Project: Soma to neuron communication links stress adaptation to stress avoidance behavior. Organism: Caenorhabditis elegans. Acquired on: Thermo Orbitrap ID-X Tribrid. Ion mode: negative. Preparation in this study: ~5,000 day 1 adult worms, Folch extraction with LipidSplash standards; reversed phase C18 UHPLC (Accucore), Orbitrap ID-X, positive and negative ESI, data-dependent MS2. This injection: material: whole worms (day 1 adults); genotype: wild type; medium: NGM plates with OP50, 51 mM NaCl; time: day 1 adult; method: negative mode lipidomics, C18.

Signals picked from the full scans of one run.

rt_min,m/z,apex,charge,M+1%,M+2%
2.38,250.145,9.4e4,-,-,-
2.38,622.333,8.7e4,-,-,-
2.40,280.236,5.2e4,-,-,-
2.43,433.066,1.1e5,-,-,-
2.43,575.108,1.1e5,-,-,-
2.43,596.334,1.1e5,-,-,-
2.43,528.273,6.5e4,-,-,-
2.43,366.265,6.3e4,-,-,-
2.43,405.185,6.0e4,-,-,-
2.43,432.232,5.1e4,-,-,-
2.45,558.281,1.8e5,-,-,-
2.45,561.255,5.9e4,-,-,-
2.48,581.319,5.8e4,-,-,-
2.48,491.213,5.3e4,-,-,-
2.51,565.067,1.7e5,-,-,-
2.51,660.349,1.4e5,-,-,-
2.51,377.164,7.8e4,-,-,-
2.51,980.513,7.6e4,-,-,-
2.51,564.331,7.3e4,-,-,-
2.51,493.033,5.8e4,-,-,-
2.53,532.304,2.4e5,1,31,-
2.53,504.309,6.6e4,-,-,-
2.53,466.294,6.1e4,-,-,-
2.53,982.527,5.6e4,-,-,-
2.56,367.089,2.7e5,1,18,-
2.56,339.200,1.5e5,-,-,-
2.58,409.259,5.7e4,-,-,-
2.58,690.398,5.7e4,-,-,-
2.58,620.357,5.7e4,-,-,-
2.58,531.244,5.2e4,-,-,-
2.61,501.074,2.3e5,1,35,-
2.61,506.289,1.1e5,-,-,-
2.61,281.212,1.1e5,-,-,-
2.61,430.353,9.1e4,-,-,-
2.63,676.382,5.8e4,-,-,-
2.63,519.085,5.5e4,-,-,-
2.66,273.186,4.4e5,1,23,-
2.66,271.228,4.1e5,1,19,-
2.66,323.259,2.6e5,-,-,-
2.66,470.348,7.2e4,-,-,-
2.66,549.255,6.0e4,-,-,-
2.71,504.273,4.5e5,1,33,-
2.73,282.244,3.2e5,1,18,-
2.73,328.249,2.2e5,1,17,-
2.73,318.220,1.7e5,-,-,-
2.73,320.217,6.9e4,-,-,-
2.73,324.262,5.6e4,-,-,-
2.73,360.275,5.3e4,-,-,-
2.76,300.254,7.7e4,-,-,-
2.76,390.265,5.9e4,-,-,-
2.78,301.160,1.2e5,-,-,-
2.78,546.281,1.0e5,-,-,-
2.78,381.262,8.9e4,-,-,-
2.78,383.222,5.5e4,-,-,-
2.81,463.218,9.6e4,-,-,-
2.81,473.275,8.2e4,-,-,-
2.81,463.306,5.3e4,-,-,-
2.84,440.288,4.7e5,-,-,-
2.84,312.254,2.9e5,1,24,-
2.84,372.275,2.0e5,-,-,-
2.84,799.008,8.9e4,-,-,-
2.84,361.132,7.2e4,-,-,-
2.84,569.320,6.5e4,-,-,-
2.84,467.337,5.3e4,-,-,-
2.86,536.299,4.2e5,1,22,-
2.86,648.349,2.1e5,-,-,-
2.86,501.270,8.3e4,-,-,-
2.86,575.093,7.3e4,-,-,-
2.86,552.331,7.3e4,-,-,-
2.86,720.409,6.2e4,-,-,-
2.86,386.291,5.7e4,-,-,-
2.89,487.255,2.2e5,1,30,-
2.89,441.107,1.5e5,-,-,-
2.89,516.157,1.1e5,-,-,-
2.89,515.126,1.0e5,1,43,-
2.89,599.220,8.6e4,-,-,-
2.89,567.155,7.0e4,-,-,-
2.89,272.231,5.4e4,-,-,-
2.89,686.364,5.4e4,-,-,-
2.91,330.265,4.4e5,1,18,-
2.91,397.136,2.7e5,-,-,-
2.91,340.293,8.1e4,-,-,-
2.91,441.292,7.7e4,-,-,-
2.91,559.312,6.3e4,-,-,-
2.91,752.435,6.0e4,-,-,-
2.91,379.125,5.2e4,-,-,-
2.94,337.143,1.6e5,-,-,-
2.94,423.202,1.3e5,-,-,-
2.94,603.339,1.1e5,-,-,-
2.94,265.164,5.1e4,-,-,-
2.96,347.171,4.4e5,1,17,-
2.96,454.858,2.3e5,-,-,-
2.96,462.848,1.1e5,-,-,-
2.96,429.176,7.8e4,-,-,-
2.96,320.259,6.2e4,-,-,-
2.96,398.832,5.4e4,-,-,-
2.96,368.280,5.2e4,-,-,-
2.96,284.122,5.2e4,-,-,-
2.99,634.372,1.9e5,-,-,-
2.99,389.327,1.7e5,-,-,-
2.99,490.293,1.5e5,-,-,-
2.99,492.309,1.1e5,-,-,-
2.99,444.838,6.6e4,-,-,-
2.99,374.190,6.6e4,-,-,-
2.99,442.841,5.8e4,-,-,-
2.99,615.300,5.4e4,-,-,-
2.99,396.835,5.2e4,-,-,-
3.01,264.160,2.4e5,-,-,-
3.01,597.289,2.1e5,1,43,-
3.01,664.383,8.6e4,-,-,-
3.01,457.102,7.5e4,-,-,-
3.06,365.212,2.7e5,-,-,-
3.06,421.259,5.8e4,-,-,-
3.09,339.290,2.7e5,-,-,-
3.09,492.273,2.4e5,1,26,-
3.09,530.289,1.6e5,-,-,-
3.09,484.364,8.7e4,-,-,-
3.09,515.249,6.6e4,-,-,-
3.09,463.306,5.2e4,-,-,-
3.11,333.243,1.6e5,-,-,-
3.11,665.061,8.9e4,-,-,-
3.11,575.093,6.5e4,-,-,-
3.11,545.260,5.6e4,-,-,-
3.11,992.534,5.3e4,-,-,-
3.14,734.424,9.5e4,-,-,-
3.14,516.157,5.5e4,-,-,-
3.16,367.089,2.8e5,-,-,-
3.16,365.164,1.4e5,-,-,-
3.16,350.246,1.1e5,-,-,-
3.19,377.164,1.8e5,-,-,-
3.19,377.265,1.1e5,-,-,-
3.19,360.275,8.6e4,-,-,-
3.19,573.330,8.6e4,-,-,-
3.19,425.185,8.5e4,-,-,-
3.19,331.213,6.2e4,-,-,-
3.19,507.281,5.9e4,-,-,-
3.21,560.297,4.5e5,1,23,-
3.21,957.593,4.1e5,-,-,-
3.21,406.296,1.6e5,-,-,-
3.21,492.309,9.3e4,-,-,-
3.21,642.300,8.5e4,-,-,-
3.21,742.429,7.4e4,-,-,-
3.21,930.512,6.2e4,-,-,-
3.21,277.181,6.1e4,-,-,-
3.21,373.259,5.3e4,-,-,-
3.24,1006.684,2.9e5,1,51,-
3.24,999.640,2.2e5,1,56,-
3.24,478.316,1.9e5,-,-,-
3.24,460.328,9.3e4,-,-,-
3.24,547.276,9.0e4,-,-,-
3.24,532.304,7.4e4,-,-,-
3.24,369.155,7.1e4,-,-,-
3.24,436.307,6.1e4,-,-,-
3.27,411.275,2.2e5,-,-,-
3.27,367.227,9.4e4,-,-,-
3.27,357.204,9.0e4,-,-,-
3.27,501.234,8.5e4,-,-,-
3.27,515.286,7.3e4,-,-,-
3.27,501.307,7.2e4,-,-,-
3.27,432.232,7.1e4,-,-,-
3.27,419.265,7.1e4,-,-,-
3.27,666.398,6.4e4,-,-,-
3.27,589.323,5.8e4,-,-,-
3.27,418.216,5.6e4,-,-,-
3.27,427.233,5.4e4,-,-,-
3.27,499.327,5.4e4,-,-,-
3.27,371.134,5.3e4,-,-,-
3.29,381.141,3.3e5,-,-,-
3.29,669.408,2.3e5,-,-,-
3.29,1108.754,1.6e5,1,81,-
3.29,662.365,1.6e5,-,-,-
3.29,513.368,1.5e5,-,-,-
3.29,566.346,1.5e5,-,-,-
3.29,573.390,1.3e5,-,-,-
3.29,1115.797,1.2e5,-,-,-
3.29,388.307,7.9e4,-,-,-
3.29,325.129,6.9e4,-,-,-
3.29,267.160,6.5e4,-,-,-
3.29,457.208,6.3e4,-,-,-
3.29,816.466,6.3e4,-,-,-
3.29,455.228,5.8e4,-,-,-
3.29,359.243,5.7e4,-,-,-
3.32,342.265,2.0e5,-,-,-
3.32,390.286,9.8e4,-,-,-
3.32,385.150,6.6e4,-,-,-
3.32,463.255,5.2e4,-,-,-
3.34,402.286,4.0e5,-,-,-
3.34,298.239,1.2e5,-,-,-
3.34,370.260,9.9e4,-,-,-
3.34,692.414,5.6e4,-,-,-
3.37,447.064,1.3e5,-,-,-
3.37,339.254,1.2e5,-,-,-
3.37,529.302,6.1e4,-,-,-
3.39,344.280,2.9e5,-,-,-
3.39,263.201,2.3e5,1,25,-
3.39,507.245,7.0e4,-,-,-
3.39,421.244,5.4e4,-,-,-
3.42,678.398,2.6e5,1,40,-
3.42,506.325,1.8e5,-,-,-
3.42,403.270,5.2e4,-,-,-
